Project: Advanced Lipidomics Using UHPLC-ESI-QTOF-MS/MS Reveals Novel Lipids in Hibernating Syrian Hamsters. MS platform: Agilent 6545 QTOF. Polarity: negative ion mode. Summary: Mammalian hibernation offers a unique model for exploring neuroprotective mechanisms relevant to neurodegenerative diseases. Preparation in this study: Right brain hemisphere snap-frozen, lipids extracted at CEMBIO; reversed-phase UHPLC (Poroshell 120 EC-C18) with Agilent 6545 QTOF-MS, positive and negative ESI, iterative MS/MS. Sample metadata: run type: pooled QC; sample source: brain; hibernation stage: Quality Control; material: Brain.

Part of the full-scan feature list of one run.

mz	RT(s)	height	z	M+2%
996.009	919	7.0e3	-	-
101.933	1018	6.8e3	-	-
347.010	1056	9.0e3	-	-
141.016	1076	7.6e4	-	-
100.933	1076	6.2e4	-	-
387.025	1077	1.8e4	-	-
469.027	1077	1.7e4	1	-
593.019	1077	1.5e4	1	-
305.022	1077	1.4e4	-	-
799.012	1077	1.0e4	1	7
511.016	1078	1.5e4	1	5
675.022	1078	1.0e4	1	-
841.001	1078	7.2e3	1	-
717.010	1078	6.7e3	1	-
122.969	1080	6.3e4	-	-
127.055	1080	1.7e4	1	-
118.924	1081	8.8e4	-	-
119.924	1081	9.8e3	-	-
152.992	1082	1.2e4	-	-
102.976	1083	2.2e4	-	-
